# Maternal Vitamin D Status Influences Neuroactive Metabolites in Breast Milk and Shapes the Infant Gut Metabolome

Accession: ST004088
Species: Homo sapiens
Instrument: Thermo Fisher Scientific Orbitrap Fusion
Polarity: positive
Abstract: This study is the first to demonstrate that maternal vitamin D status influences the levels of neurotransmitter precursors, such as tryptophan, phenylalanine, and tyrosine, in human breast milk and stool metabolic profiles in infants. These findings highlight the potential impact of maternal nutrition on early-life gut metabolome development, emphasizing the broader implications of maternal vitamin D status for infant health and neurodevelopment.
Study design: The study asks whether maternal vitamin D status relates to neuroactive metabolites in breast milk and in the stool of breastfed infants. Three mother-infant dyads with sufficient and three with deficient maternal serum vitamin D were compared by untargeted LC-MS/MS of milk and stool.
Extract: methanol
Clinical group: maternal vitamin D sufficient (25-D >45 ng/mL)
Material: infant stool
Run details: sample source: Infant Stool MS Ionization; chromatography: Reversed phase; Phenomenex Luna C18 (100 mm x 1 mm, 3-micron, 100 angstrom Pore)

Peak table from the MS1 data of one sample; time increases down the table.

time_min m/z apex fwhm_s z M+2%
32.64 621.5058 2.1e4 7 1 -
32.64 550.6283 2.0e4 8 - -
32.65 111.0205 7.9e4 4 - -
32.67 141.9833 7.9e4 12 - -
32.67 643.5870 7.3e4 4 1 -
32.67 388.3423 3.0e4 10 1 -
32.67 115.9641 2.3e4 26 - -
32.67 416.3735 1.9e4 22 1 -
32.68 112.0180 5.8e4 4 - -
32.68 100.5100 2.6e4 6 - -
32.73 139.9879 1.1e5 2 - -
32.74 112.0180 8.7e4 2 - -
32.76 115.9641 2.1e4 10 - -
32.76 547.4392 2.0e4 4 - -
32.78 112.0180 1.0e5 2 - -
32.78 146.9803 8.0e4 5 - -
32.78 100.5100 3.9e4 4 - -
32.79 147.9311 5.1e4 19 - -
32.79 409.2715 2.6e4 12 - -
32.80 139.9880 1.0e5 4 - -
32.81 112.0180 8.1e4 3 - -
32.83 312.3261 2.4e4 5 1 -
32.83 209.0130 2.4e4 6 - -
32.84 305.1571 5.5e4 7 - -
32.84 603.4926 4.9e4 8 - -
32.84 349.1834 3.8e4 5 1 -
32.84 596.5973 3.3e4 3 1 -
32.84 393.2096 2.6e4 7 1 -
32.84 621.5058 2.4e4 4 1 -
32.84 184.0016 2.3e4 7 - -
32.84 639.5558 2.1e4 5 - -
32.84 550.6285 1.8e4 5 1 -
32.87 112.0180 8.9e4 2 - -
32.91 111.0204 8.1e4 3 - -
32.96 112.0180 1.0e5 4 - -
32.96 162.0761 6.3e4 31 - -
32.96 184.9856 3.3e4 11 - -
32.96 137.0249 2.3e4 11 - -
32.96 111.5220 2.3e4 6 - -
33.02 547.4391 2.2e4 11 - -
33.03 156.9907 3.6e4 6 - -
33.04 115.9641 2.0e4 17 - -
33.05 144.9822 1.2e5 3 - -
33.06 112.0180 8.7e4 4 - -
33.06 100.5100 3.1e4 3 - -
33.06 111.5220 2.0e4 7 - -
33.08 139.9881 1.0e5 3 - -
33.10 603.4825 6.5e4 9 1 -
33.10 621.5059 2.6e4 2 1 -
33.15 121.9662 2.0e4 4 - -
33.18 643.5871 5.4e4 2 1 -
33.18 349.1834 3.7e4 2 - -
33.18 621.5061 2.4e4 2 - -
33.18 121.9662 1.9e4 8 - -
33.19 144.9821 1.3e5 7 - -
33.19 547.4393 2.2e4 4 - -
33.22 144.9821 1.3e5 4 - -
33.27 111.5220 2.3e4 2 - -
33.27 603.4825 7.1e4 5 1 7
33.27 165.9910 3.7e4 10 - -
33.27 217.1047 3.7e4 3 1 -
33.27 373.3222 2.8e4 4 - -
33.33 144.9821 1.3e5 4 - -
33.36 111.0203 1.3e5 2 - -
33.36 639.5558 1.9e4 4 1 -
33.36 603.4925 4.9e4 7 - -
33.36 621.5061 2.7e4 2 - -
33.39 124.0871 8.0e4 2 - -
33.41 111.0204 6.9e4 3 - -
33.44 112.0181 6.6e4 3 - -
33.53 136.0216 1.0e5 3 - -
33.57 136.0216 1.2e5 3 - -
33.57 139.9879 1.1e5 4 1 40
33.57 144.9821 7.4e4 4 - -
33.58 207.0176 3.1e4 3 - -
33.58 112.0184 1.9e4 2 - -
33.62 112.0180 5.7e4 3 - -
33.62 100.5100 2.8e4 8 - -
33.63 124.0870 8.0e4 4 - -
33.63 141.9833 2.8e4 4 - -
33.68 136.0216 1.4e5 5 1 -
33.68 124.0869 1.1e5 2 1 -
33.68 391.2843 5.0e4 3 - -
33.68 604.4861 4.0e4 3 - -
33.68 190.9574 3.8e4 9 - -
33.68 621.5061 3.4e4 2 1 -
33.68 165.9910 3.1e4 2 - -
33.68 259.1904 3.0e4 4 1 -
33.68 217.1047 2.9e4 3 - -
33.68 156.9907 2.8e4 2 - -
33.68 641.4784 2.4e4 3 1 -
33.68 639.5560 1.9e4 3 1 -
33.69 429.3728 1.4e5 2 1 4
33.69 643.5872 5.8e4 4 1 -
33.69 112.0180 4.5e4 4 - -
33.69 162.0761 4.3e4 7 - -
33.69 146.9803 4.1e4 4 - -
33.69 547.4395 4.0e4 2 1 -
33.69 379.2387 2.7e4 2 2 -
33.69 184.0016 2.3e4 2 - -
33.69 388.3423 2.2e4 4 - -
33.69 184.9856 2.1e4 6 - -
33.78 391.2844 5.9e4 4 1 -
33.78 112.0180 5.5e4 2 - -
33.78 100.5100 3.1e4 2 - -
33.78 217.1047 2.8e4 6 1 -
33.78 184.9856 2.6e4 2 - -
33.79 419.3157 2.5e4 3 1 -
33.83 203.0811 8.1e4 426 - -
33.83 202.0777 2.5e4 472 - -
33.88 124.0869 9.0e4 5 1 -
33.88 162.0761 4.0e4 10 1 -
33.88 247.1666 3.6e4 12 - -
33.88 149.9308 3.3e4 4 - -
33.88 184.9856 2.0e4 4 - -
33.89 112.0180 5.6e4 2 - -
33.89 100.5100 3.3e4 2 - -
33.92 139.9879 1.1e5 7 - -
33.92 149.9308 3.0e4 2 - -
33.92 644.5901 2.5e4 12 - -
33.95 136.0216 1.1e5 4 1 -
33.95 124.0870 8.0e4 8 - -
33.95 547.4393 4.4e4 6 - -
33.95 100.5100 3.0e4 15 - -
33.95 379.2388 2.6e4 7 - -
33.95 429.3728 1.1e5 8 1 -
33.95 643.5873 6.0e4 8 - -
33.95 391.2843 5.1e4 10 - -
33.95 141.9833 4.9e4 5 - -
33.95 207.0176 3.4e4 5 - -
33.95 165.9910 3.1e4 5 - -
33.95 156.9907 2.6e4 10 - -
33.95 641.4787 2.6e4 5 1 -
33.95 621.5062 2.3e4 3 - -
33.95 115.9641 2.1e4 7 - -
33.95 373.3221 2.0e4 10 - -
33.95 184.0016 1.9e4 3 - -
33.99 136.0216 9.8e4 5 - -
33.99 259.1904 3.1e4 7 - -
33.99 388.3423 2.3e4 12 - -
34.04 111.0203 1.2e5 9 - -
34.07 136.0216 9.0e4 3 - -
34.09 111.0203 1.1e5 4 - -
34.12 643.5873 5.1e4 5 - -
34.13 136.0216 8.5e4 2 - -
34.13 373.3221 2.4e4 3 - -
34.17 139.9879 1.3e5 7 - -
34.17 429.3728 9.5e4 4 1 -
34.17 391.2843 4.7e4 10 - -
34.17 379.2387 3.0e4 2 - -
34.18 112.0180 4.4e4 2 - -
34.20 124.0869 9.6e4 8 - -
34.20 394.3010 6.9e4 7 - -
34.20 247.1666 4.4e4 10 - -
34.20 100.5100 4.0e4 3 - -
34.20 259.1904 3.1e4 4 1 -
34.20 315.1487 2.4e4 2 - -
34.20 411.7975 1.9e4 2 - -
34.24 391.2844 4.4e4 2 - -
34.24 162.0761 4.3e4 11 - -
34.24 261.1309 3.9e4 3 - -
34.25 429.3728 8.8e4 3 - -
34.25 259.1905 2.8e4 6 1 -
34.25 621.5060 2.4e4 2 - -
34.26 641.4783 2.3e4 8 - -
34.27 139.9879 1.3e5 9 - -
34.29 144.9822 7.3e4 5 - -
34.29 409.2716 1.9e4 5 - -
34.33 136.0216 1.1e5 4 - -
34.38 621.5059 2.2e4 4 - -
34.39 124.0870 8.1e4 4 - -
34.40 139.9879 1.0e5 4 - -
34.48 115.9641 2.3e4 9 - -
34.49 136.0216 1.2e5 5 - -
34.50 111.0204 1.2e5 4 - -
34.50 124.0870 1.0e5 8 - -
34.50 144.9822 7.4e4 8 - -
34.50 100.5100 4.3e4 4 - -
34.55 139.9879 1.4e5 5 - -
34.55 141.9833 5.1e4 8 - -
34.57 144.9822 6.5e4 5 - -
34.60 124.0870 7.6e4 3 - -
34.62 139.9881 1.0e5 5 - -
34.63 136.0216 1.1e5 4 - -
34.63 124.0869 9.2e4 2 - -
34.63 100.5100 4.2e4 4 - -
34.68 124.0870 9.2e4 3 - -
34.68 112.0180 1.0e5 5 - -
34.69 409.2714 2.2e4 4 - -
34.71 100.5100 5.8e4 5 - -
34.71 136.0216 1.4e5 11 - -
34.71 144.9821 9.4e4 2 - -
34.71 141.9833 8.9e4 3 - -
34.71 115.9641 3.3e4 7 - -
34.71 547.4391 2.2e4 6 - -
34.73 165.9910 6.8e4 7 - -
34.73 643.5869 6.1e4 4 1 7
34.73 411.7972 2.2e4 4 2 -
34.74 338.3418 1.1e5 4 - -
34.74 144.9821 1.0e5 5 - -
34.74 603.4826 4.1e4 8 1 -
34.74 261.1309 3.7e4 15 - -
34.74 349.1833 2.3e4 5 - -
34.77 124.0870 1.3e5 6 - -
34.78 100.5100 8.5e4 6 - -
34.78 111.5220 4.8e4 4 - -
34.78 113.0168 2.6e4 2 - -
34.81 124.0869 1.2e5 3 - -
34.84 146.9803 5.2e4 17 - -
34.84 116.9719 1.9e4 4 - -
34.86 115.9641 9.1e4 9 - -
34.86 117.9595 2.3e4 8 - -
34.87 156.9907 1.3e5 6 - -
34.88 547.4390 5.3e4 4 1 -
34.88 167.9864 5.0e4 6 - -
34.88 429.3725 4.8e4 3 1 -
34.88 217.1047 3.2e4 11 - -
34.89 116.9719 2.4e4 4 - -
34.90 153.9933 4.2e4 3 - -
34.90 123.0404 4.0e4 4 - -
34.90 144.9822 8.2e4 2 - -
34.91 124.0870 1.1e5 6 - -
34.91 140.9957 3.3e4 3 - -
34.91 125.9863 2.3e4 3 - -
34.92 380.2361 5.3e4 12 - -
34.93 151.0353 2.3e4 7 - -
34.93 123.0404 8.2e4 6 1 14
34.93 113.0168 7.2e4 4 - -
34.94 379.2382 1.0e5 13 - -
34.96 167.9864 1.4e5 4 - -
34.96 349.7386 6.4e4 8 2 -
34.96 379.7394 5.3e4 12 - -
34.96 111.5189 3.1e4 16 1 -
34.96 129.0547 3.1e4 6 - -
34.96 211.0105 2.7e4 15 - -
34.96 380.7373 2.5e4 14 - -
34.96 370.2519 2.3e4 8 2 -
34.97 113.0167 1.1e5 2 - -
34.97 117.9596 9.5e4 3 - -
34.98 124.9644 2.8e4 13 - -
34.98 116.0019 1.9e4 8 - -
34.99 246.1614 9.9e4 9 2 -
34.99 140.9617 9.4e4 8 - -
34.99 143.9589 5.3e4 9 - -
34.99 161.9696 4.2e4 13 - -
34.99 158.9723 2.6e4 8 - -
34.99 100.9568 1.9e4 16 - -
35.00 181.9883 1.3e5 8 1 -
35.00 143.9809 9.5e4 15 - -
35.00 143.9968 8.0e4 8 - -
35.00 140.9957 6.8e4 12 - -
35.00 149.9308 4.3e4 66 - -
35.00 118.9674 3.9e4 13 - -
35.00 102.5356 3.9e4 7 - -
35.00 142.9836 3.2e4 14 - -
35.00 157.9885 3.1e4 14 - -
35.00 270.9195 2.9e4 6 - -
35.00 142.9911 2.7e4 13 - -
35.00 202.9961 2.7e4 12 - -
35.00 101.0117 2.3e4 12 - -
35.00 225.6481 2.2e4 9 2 -
35.00 145.9544 2.0e4 10 - -
35.00 253.6491 1.8e4 10 2 -
35.01 109.5217 1.0e5 9 - -
35.01 188.9577 5.4e4 35 - -
35.01 138.9801 3.9e4 13 - -
35.01 188.9786 3.3e4 10 - -
35.01 114.0166 2.8e4 11 - -
35.01 382.2972 2.5e4 12 2 -
35.01 160.9837 2.5e4 20 - -
35.01 168.9804 2.0e4 9 - -
35.02 112.5197 7.8e4 10 - -
35.02 255.1478 7.3e4 20 2 -
35.02 185.9970 6.6e4 16 1 17
35.02 100.0140 5.6e4 18 - -
35.02 190.9573 5.0e4 65 - -
35.02 256.1456 3.6e4 16 2 -
35.02 175.4802 3.2e4 12 - -
35.02 226.1550 2.1e4 10 2 -
35.03 101.5088 5.0e4 18 - -
35.03 411.7968 3.4e4 18 - -
35.03 112.5181 3.1e4 12 - -
35.03 145.9805 2.6e4 14 - -
35.03 325.2203 2.5e4 9 - -
35.03 169.9840 2.2e4 14 - -
35.04 116.9719 8.6e4 16 - -
35.04 147.9311 4.7e4 69 - -
35.04 133.9747 4.0e4 29 - -
35.05 117.9595 1.3e5 6 - -
35.05 526.0101 7.5e4 19 1 -
35.05 184.4855 2.2e4 19 - -
35.05 354.9319 2.0e4 20 - -
35.05 381.7376 1.8e4 8 2 -
35.07 356.1365 3.2e4 26 - -
35.07 286.9062 2.8e4 17 - -
35.07 391.7850 2.2e4 12 - -
35.07 165.9829 9.4e4 5 - -
35.08 200.9723 1.3e5 77 - -
35.08 129.0547 7.1e4 6 - -
35.08 484.9835 5.2e4 19 - -
35.08 182.9618 4.0e4 26 - -
35.08 499.9590 3.4e4 21 - -
35.08 544.9860 2.6e4 23 - -
35.08 101.0117 1.9e4 8 - -
35.09 284.9107 6.9e4 19 - -
35.09 174.9568 4.6e4 54 - -
35.10 388.7457 2.3e4 14 - -
35.11 130.5217 2.0e4 14 - -
35.12 178.9907 5.5e4 34 - -
35.12 125.9642 3.5e4 40 - -
35.13 195.9935 1.0e5 26 - -
35.14 119.0137 4.2e4 22 - -
35.14 371.3006 3.8e4 4 - -
35.14 123.9644 2.4e4 16 - -
35.14 371.3366 2.1e4 7 - -
35.14 176.9521 1.8e4 25 - -
35.14 224.9885 2.3e4 25 - -
35.15 545.9783 7.3e4 22 1 -
35.17 112.9669 1.3e5 20 - -
35.17 129.0547 9.8e4 5 - -
35.17 121.9662 5.1e4 16 - -
35.17 140.9513 3.4e4 33 - -
35.18 502.9562 7.0e4 26 - -
35.18 150.9958 2.3e4 19 - -
35.19 124.0870 1.2e5 34 - -
35.19 643.5862 3.8e4 14 - -
35.19 110.0085 3.5e4 19 - -
35.19 504.9517 3.0e4 22 - -
35.19 154.9669 2.3e4 30 - -
35.20 165.9829 1.1e5 38 - -
35.23 373.2734 5.2e4 28 1 -
35.24 129.0547 1.1e5 4 - -
35.24 471.2405 6.0e4 28 1 -
35.24 167.9986 5.0e4 51 - -
35.26 126.9721 6.5e4 69 - -
35.26 371.3263 5.7e4 6 - -
35.28 142.9668 2.0e4 72 - -
35.29 112.5196 2.1e4 4 - -
35.36 188.9576 4.0e4 32 - -
35.38 150.0142 2.1e4 67 - -
35.38 100.0139 2.1e4 6 - -
35.39 129.0547 1.2e5 13 - -
35.40 282.9103 3.1e4 45 - -
35.40 112.5197 2.6e4 7 - -
35.42 110.5218 2.6e4 6 - -
35.44 541.9824 4.3e4 33 - -
35.44 371.2966 3.4e4 11 - -
35.45 371.3286 8.4e4 25 - -
35.48 500.9559 8.8e4 34 - -
35.48 110.5217 2.6e4 3 - -
35.49 545.9535 4.1e4 40 - -
35.50 517.9587 3.4e4 36 - -
35.50 469.2248 2.1e4 20 1 -
35.52 110.5218 2.2e4 5 - -
35.56 303.0583 1.9e4 69 - -
35.57 109.0225 2.0e4 46 - -
35.59 371.3286 8.0e4 9 - -
35.60 129.0547 1.3e5 13 - -
35.61 110.5218 2.5e4 3 - -
35.62 306.8918 1.8e4 72 - -
35.64 258.8864 3.0e4 87 - -
35.65 241.8838 2.0e4 54 - -
35.66 149.9561 1.2e5 57 - -
35.66 147.9705 4.4e4 49 - -
35.67 254.1476 3.6e4 57 - -
35.67 153.0110 3.6e4 66 - -
35.67 148.0185 2.5e4 80 - -
35.69 110.5218 2.5e4 4 - -
35.71 371.3288 7.8e4 12 - -
35.72 180.9898 2.7e4 78 - -
35.73 110.5218 2.4e4 4 - -
35.74 354.1362 4.1e4 83 - -
35.74 122.9641 2.7e4 69 - -
35.76 138.9953 6.8e4 70 - -
35.77 129.0546 1.3e5 3 - -
35.77 112.0180 1.4e5 30 - -
35.78 158.9573 1.8e4 12 - -
35.79 217.9566 2.1e4 36 - -
35.80 152.9950 7.7e4 73 - -
35.80 110.5218 2.5e4 4 - -
35.80 129.0547 1.4e5 14 - -
35.83 143.0396 2.6e4 89 - -
35.85 130.0080 4.4e4 82 - -
35.85 276.8966 2.9e4 64 - -
35.87 303.8836 8.5e4 75 - -
35.87 355.2631 3.2e4 33 - -
35.87 287.8888 1.8e4 44 - -
35.88 371.3285 6.9e4 12 - -
35.90 167.9820 5.8e4 84 - -
35.90 494.8110 3.3e4 55 - -
35.91 488.2425 2.7e4 75 - -
35.92 183.9885 2.5e4 71 - -
35.94 110.5218 2.3e4 13 - -
35.95 115.9641 1.4e5 3 - -
35.95 170.9807 3.9e4 85 1 -
35.96 117.9347 1.9e4 68 - -
35.96 135.9922 2.6e4 79 - -
35.96 145.9296 2.5e4 91 - -
35.97 188.9604 2.7e4 84 - -
35.98 371.3288 8.4e4 30 - -
